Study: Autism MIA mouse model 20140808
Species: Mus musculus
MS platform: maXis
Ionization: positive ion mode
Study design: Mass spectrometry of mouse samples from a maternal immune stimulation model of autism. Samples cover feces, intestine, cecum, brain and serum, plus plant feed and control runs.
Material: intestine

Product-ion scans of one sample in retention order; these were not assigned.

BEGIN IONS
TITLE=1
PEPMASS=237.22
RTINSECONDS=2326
64.28 34
107.44 20
110.10 29
111.12 35
132.43 5
135.10 40
151.45 26
153.35 24
162.10 36
186.39 36
197.11 32
206.09 30
207.70 39
219.21 29
222.89 26
224.12 24
235.10 35
235.13 100
235.20 32
235.39 13
END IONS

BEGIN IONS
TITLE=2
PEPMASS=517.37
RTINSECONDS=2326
56.91 18
166.09 17
184.07 14
185.49 12
244.18 16
290.17 23
322.77 12
345.55 20
351.24 18
385.16 15
391.19 22
427.22 11
459.33 13
490.49 16
498.35 17
514.26 17
515.25 13
515.28 14
515.36 39
517.29 14
517.36 100
517.45 13
END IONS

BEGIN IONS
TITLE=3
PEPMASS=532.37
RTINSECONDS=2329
104.10 28
120.97 37
137.05 32
146.98 59
172.22 35
233.16 28
262.25 33
262.30 41
283.26 29
361.13 41
365.16 41
366.17 29
367.32 49
375.14 33
474.35 34
484.50 35
487.27 31
529.38 37
529.68 33
530.36 49
532.32 33
532.37 100
END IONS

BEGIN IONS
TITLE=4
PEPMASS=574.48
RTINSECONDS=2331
104.12 30
109.10 39
184.07 28
192.11 22
250.80 38
372.17 32
416.52 39
472.33 27
477.26 26
513.31 29
517.37 40
524.70 23
546.00 25
570.87 32
571.44 22
572.38 26
572.42 24
572.43 26
572.49 28
574.34 25
574.40 50
574.48 100
END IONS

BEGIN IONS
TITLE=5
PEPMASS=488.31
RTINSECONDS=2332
120.97 27
125.02 26
131.83 27
135.00 30
147.12 25
176.99 26
189.13 26
205.66 31
241.92 28
279.81 26
281.20 33
294.18 33
300.23 30
351.26 33
428.29 28
445.27 57
446.28 28
485.34 30
485.78 27
486.11 24
488.20 28
488.31 100
END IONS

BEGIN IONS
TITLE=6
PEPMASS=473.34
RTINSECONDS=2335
121.01 22
153.01 18
172.12 17
264.27 16
286.37 14
315.21 14
342.24 18
394.23 13
399.23 16
407.38 16
426.25 17
445.24 14
446.00 23
470.10 13
470.32 14
471.19 21
471.33 52
473.19 13
473.28 18
473.34 100
473.41 23
473.44 17
END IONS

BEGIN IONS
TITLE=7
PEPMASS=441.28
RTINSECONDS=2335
142.84 14
149.23 2
261.02 11
301.97 10
350.84 13
353.97 20
355.07 6
372.21 10
405.33 16
411.84 12
437.27 13
438.24 12
438.31 7
438.37 9
438.78 19
439.22 11
439.28 13
439.33 26
441.29 100
441.35 35
END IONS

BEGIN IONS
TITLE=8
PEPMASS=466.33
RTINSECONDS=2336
88.06 12
98.98 15
148.09 12
225.31 11
243.17 13
244.39 15
294.31 67
294.38 13
295.32 27
312.33 31
337.20 12
394.76 13
400.26 12
401.46 11
420.11 15
423.29 17
448.32 33
450.35 13
451.39 12
464.29 20
466.23 13
466.33 100
END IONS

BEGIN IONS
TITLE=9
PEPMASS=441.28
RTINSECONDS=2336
130.85 15
232.10 12
257.87 13
298.22 17
335.58 9
341.92 17
342.32 9
369.26 8
372.15 13
376.32 14
386.57 18
406.28 9
425.30 18
436.98 9
438.37 10
439.34 17
439.51 12
441.20 18
441.28 100
441.35 15
441.41 17
441.47 14
END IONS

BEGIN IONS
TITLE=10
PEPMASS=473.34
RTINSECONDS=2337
149.07 20
151.19 10
188.10 12
207.62 15
218.11 14
219.20 15
233.10 13
242.10 12
254.46 13
270.17 16
338.13 15
382.35 15
395.89 12
434.54 12
455.29 12
456.26 12
457.35 14
470.31 10
471.20 16
471.32 24
471.35 22
473.34 100
END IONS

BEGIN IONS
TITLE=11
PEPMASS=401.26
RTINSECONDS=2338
89.47 11
120.22 40
164.16 23
168.30 20
195.01 20
236.86 23
239.46 14
281.01 23
306.20 27
333.24 29
339.23 34
340.35 26
345.24 16
354.45 29
387.14 18
398.28 16
398.34 16
399.13 15
399.21 18
399.29 51
401.26 100
401.34 31
END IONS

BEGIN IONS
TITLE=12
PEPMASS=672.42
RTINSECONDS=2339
107.01 6
146.98 14
155.11 7
158.97 9
163.92 8
297.27 7
349.18 7
357.11 11
373.20 8
441.25 10
467.39 11
472.26 8
489.35 45
490.36 33
492.36 8
567.52 7
613.36 16
614.34 13
669.61 8
669.77 7
670.61 8
672.42 100
END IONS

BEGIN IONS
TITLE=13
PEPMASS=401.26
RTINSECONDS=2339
119.02 13
121.80 8
136.80 8
191.58 8
208.10 8
242.96 9
263.26 8
283.26 7
308.19 8
311.22 11
311.90 8
333.14 7
343.23 10
363.30 10
391.84 11
398.31 12
398.37 8
399.21 10
399.30 18
399.33 25
401.20 9
401.26 100
END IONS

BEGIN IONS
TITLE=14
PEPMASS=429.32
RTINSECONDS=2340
99.54 19
126.22 14
168.26 17
203.18 24
226.95 20
235.09 14
242.29 19
256.10 14
285.17 14
304.77 24
313.31 15
329.18 28
336.32 22
409.29 16
426.25 30
426.28 17
426.33 21
427.23 22
427.28 16
427.33 23
429.22 25
429.32 100
END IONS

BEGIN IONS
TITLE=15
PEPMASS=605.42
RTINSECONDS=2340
98.95 4
186.12 4
250.27 3
253.13 4
293.21 3
294.19 4
376.38 3
381.58 4
406.97 3
463.32 4
474.28 3
518.49 3
520.50 3
570.86 3
574.97 3
601.40 4
601.50 4
602.51 29
603.52 12
605.02 3
605.42 100
605.59 4
END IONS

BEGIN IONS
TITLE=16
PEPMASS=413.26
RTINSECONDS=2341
103.08 28
189.01 24
215.24 15
243.16 30
264.27 27
284.13 21
292.27 30
298.22 28
301.16 22
304.17 16
340.26 21
351.23 24
352.23 19
353.25 31
371.17 22
382.80 34
394.30 18
411.19 21
411.38 19
413.19 17
413.27 100
413.33 21
END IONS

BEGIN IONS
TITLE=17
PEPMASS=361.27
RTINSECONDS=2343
48.89 29
59.88 30
60.78 26
66.32 30
95.06 28
119.09 30
133.10 39
142.09 38
167.01 29
170.11 29
184.08 30
209.01 32
215.18 27
238.27 29
288.24 30
296.29 29
342.24 36
361.16 41
361.23 31
361.28 100
361.31 41
361.34 32
END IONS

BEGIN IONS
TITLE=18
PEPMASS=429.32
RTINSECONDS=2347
63.69 18
133.05 15
151.04 24
165.09 21
167.34 13
226.96 17
247.68 16
275.37 13
285.82 22
314.71 14
364.19 18
383.17 18
385.17 20
386.17 13
411.35 15
411.54 22
426.28 15
427.13 19
427.17 20
427.31 16
429.27 24
429.32 100
END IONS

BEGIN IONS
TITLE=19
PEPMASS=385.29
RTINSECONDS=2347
125.69 18
137.17 5
137.54 20
139.58 26
183.52 13
305.24 11
324.33 5
325.34 14
325.56 26
327.22 18
327.82 5
328.23 14
342.30 26
345.19 17
350.29 17
382.35 26
383.23 16
383.27 18
383.32 29
385.17 19
385.29 100
385.39 10
END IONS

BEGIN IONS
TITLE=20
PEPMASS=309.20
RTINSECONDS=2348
55.92 12
61.83 11
74.12 10
95.09 11
120.61 12
161.10 18
172.99 15
182.11 10
194.20 10
196.06 12
239.08 7
253.27 6
258.48 16
276.26 9
293.24 9
293.65 8
307.18 14
307.26 9
307.36 9
309.13 28
309.20 100
309.44 7
END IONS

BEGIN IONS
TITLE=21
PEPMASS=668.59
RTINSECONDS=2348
109.10 28
115.02 32
138.10 33
155.11 35
174.09 30
243.13 33
255.26 28
294.94 39
309.18 31
339.31 32
367.23 32
386.01 30
413.26 32
448.77 32
489.35 66
532.38 32
539.32 32
602.49 42
613.35 31
665.58 29
666.44 28
668.59 100
END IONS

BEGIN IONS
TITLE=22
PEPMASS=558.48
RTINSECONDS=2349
109.10 11
195.09 11
289.91 9
331.94 9
424.28 10
431.28 11
451.19 11
460.80 11
475.36 13
479.99 9
486.36 10
500.25 9
517.11 9
522.90 9
540.26 9
543.18 10
555.32 12
556.33 9
558.30 19
558.36 9
558.48 100
558.62 9
END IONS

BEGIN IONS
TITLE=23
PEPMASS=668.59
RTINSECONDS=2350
146.98 14
155.11 17
158.98 15
164.01 13
286.51 16
311.30 42
349.28 15
363.29 14
489.35 42
490.35 15
531.28 18
531.36 15
559.48 15
596.41 19
613.34 24
613.41 14
614.35 13
648.50 17
666.63 25
668.41 22
668.59 100
668.70 21
END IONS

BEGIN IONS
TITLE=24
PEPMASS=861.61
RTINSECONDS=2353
95.08 17
125.01 20
126.66 17
133.09 19
146.98 46
175.15 17
184.07 100
363.35 21
491.24 17
507.26 17
542.53 18
655.55 29
675.51 20
677.55 23
678.55 24
725.55 33
822.70 17
832.56 17
857.63 27
857.70 22
858.59 24
861.62 62
END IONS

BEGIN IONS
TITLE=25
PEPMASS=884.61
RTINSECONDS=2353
59.66 38
184.07 100
206.05 41
285.09 35
323.17 34
402.26 32
475.26 33
489.36 46
495.30 35
556.54 32
558.49 35
562.37 38
675.50 40
677.55 38
752.54 37
772.47 33
794.48 32
820.51 40
880.60 49
881.58 45
882.61 40
884.61 45
END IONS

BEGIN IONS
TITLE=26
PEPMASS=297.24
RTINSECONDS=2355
99.25 22
131.08 24
145.07 26
151.58 30
162.13 27
195.57 9
197.42 5
208.34 25
217.57 22
257.24 24
259.12 26
281.34 24
293.47 22
294.73 28
295.22 35
297.18 14
297.24 100
END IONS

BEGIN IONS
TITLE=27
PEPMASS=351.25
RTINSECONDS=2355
93.07 18
119.08 15
125.00 15
184.07 31
184.10 12
184.17 12
210.19 14
216.12 14
239.24 13
264.27 13
266.28 19
282.69 19
298.60 16
304.25 15
308.06 18
310.12 20
335.28 15
349.19 26
349.23 24
351.10 14
351.21 19
351.25 100
END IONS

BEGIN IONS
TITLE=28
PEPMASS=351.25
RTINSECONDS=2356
72.63 9
142.26 13
152.21 12
164.44 17
184.08 30
186.08 27
193.15 13
194.19 17
212.20 12
225.42 12
231.35 11
264.27 27
274.12 11
313.29 12
322.27 10
336.30 10
343.28 14
343.78 14
349.17 39
349.28 13
351.19 14
351.25 100
END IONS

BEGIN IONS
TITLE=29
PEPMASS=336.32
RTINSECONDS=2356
67.61 75
67.92 75
88.58 86
105.07 63
109.06 63
109.10 78
111.08 63
128.11 100
131.41 73
137.10 92
151.97 92
184.07 79
184.16 63
221.18 71
235.25 86
254.28 62
263.23 65
277.26 62
294.29 75
301.31 67
319.30 75
336.16 68
END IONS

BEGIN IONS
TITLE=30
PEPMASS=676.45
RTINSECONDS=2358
130.38 26
143.72 29
149.06 25
176.00 31
184.07 100
267.21 37
285.25 32
311.26 71
312.25 29
332.72 26
364.30 36
376.32 26
390.27 25
490.33 41
521.37 26
535.50 53
546.33 26
606.44 37
643.87 42
672.40 28
676.46 54
676.61 43
END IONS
